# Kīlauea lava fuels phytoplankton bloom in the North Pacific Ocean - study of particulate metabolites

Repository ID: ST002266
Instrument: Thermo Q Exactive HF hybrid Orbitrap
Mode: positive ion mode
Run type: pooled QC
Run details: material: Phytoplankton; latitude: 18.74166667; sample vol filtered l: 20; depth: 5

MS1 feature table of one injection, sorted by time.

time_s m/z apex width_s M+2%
59 108.5179 7.5e4 4 -
59 302.9142 7.4e4 5 -
59 293.9994 6.9e4 9 -
59 171.0628 6.1e4 4 -
59 152.9831 5.4e4 22 -
59 250.0560 5.3e4 2 -
59 104.0710 5.2e4 7 -
59 157.0860 1.7e5 75 -
59 97.9692 8.3e4 7 -
59 262.9126 6.4e4 9 -
59 96.9614 6.3e4 9 -
59 175.9568 4.5e4 2 -
60 329.1708 1.8e5 3 -
60 379.1478 1.5e5 3 -
60 143.0694 1.5e5 6 -
60 109.0652 1.1e5 65 -
60 336.1654 6.7e4 2 -
60 151.0754 6.2e4 68 -
60 186.1489 5.5e4 1 -
60 161.0961 5.4e4 3 -
60 232.1196 4.8e4 3 -
60 128.9509 8.7e5 196 -
60 176.9719 5.5e5 178 -
60 275.8889 5.1e5 2 -
60 130.9665 4.3e5 99 -
60 217.1547 2.3e5 2 -
60 266.8835 2.2e5 2 -
60 170.4693 1.6e5 2 -
60 156.9661 1.4e5 86 -
60 301.8885 1.4e5 3 -
60 149.9561 1.3e5 5 -
60 293.8549 1.2e5 3 -
60 261.1446 8.8e4 4 -
60 127.9723 7.3e4 5 -
60 161.5973 6.6e4 2 -
60 175.1190 5.7e4 2 -
60 196.1332 5.2e4 2 -
60 103.9560 4.7e4 4 -
60 218.1387 6.6e5 3 -
60 146.9613 1.5e5 153 -
60 195.1209 7.1e4 7 -
60 105.0339 6.6e4 87 -
61 338.1823 1.3e5 2 -
61 374.2035 5.3e4 2 -
61 139.0502 8.7e5 2 -
61 186.1125 9.7e4 4 -
61 191.9561 6.5e4 51 -
61 227.2006 5.8e4 25 -
61 170.0466 5.2e4 20 -
61 282.0948 5.2e5 2 -
61 218.9747 4.2e5 88 -
61 100.1125 4.0e5 3 -
61 175.0787 2.4e5 2 -
61 257.9771 7.7e4 24 -
61 261.1099 7.3e4 2 -
61 174.1489 6.7e4 4 -
61 204.9570 6.2e4 15 -
61 167.1431 6.0e4 29 -
61 295.0958 5.8e4 3 -
61 171.0434 5.7e4 17 -
61 152.0706 5.3e4 4 -
61 115.0950 4.2e4 5 -
61 141.0470 4.7e5 2 -
61 183.5979 1.5e5 2 -
61 272.0921 1.3e5 3 -
61 366.1885 1.2e5 2 -
61 195.1380 6.8e4 64 -
61 197.1536 5.7e4 57 -
61 135.0442 5.7e4 58 -
61 175.9491 4.9e4 3 -
62 269.1013 3.2e5 2 -
62 160.1080 2.6e5 2 -
62 290.0859 1.6e5 2 -
62 150.0774 1.2e5 2 -
62 244.9015 6.5e4 17 -
62 269.0880 4.8e5 2 -
62 291.0699 3.9e5 2 -
62 133.9681 1.1e5 172 -
62 141.0339 8.6e4 1 -
62 194.0593 6.1e4 15 -
62 244.9469 4.8e4 5 -
62 206.1210 3.6e5 3 -
62 153.0910 2.0e5 135 -
62 187.1441 1.8e5 4 -
62 99.0141 1.4e5 5 -
62 191.0736 1.0e5 2 -
62 193.9737 1.0e5 38 -
62 247.9484 9.1e4 21 -
62 280.9932 8.3e4 23 -
62 183.1378 6.4e4 30 -
62 113.1077 6.1e4 25 -
62 180.0444 4.8e4 6 -
62 157.0285 4.7e4 3 -
63 223.0966 2.0e5 21 -
63 260.0013 1.8e5 93 -
63 143.0703 1.2e5 118 -
63 222.1159 1.0e5 2 -
63 158.1176 9.4e4 3 -
63 147.0474 6.4e4 3 -
63 214.9427 5.8e4 16 -
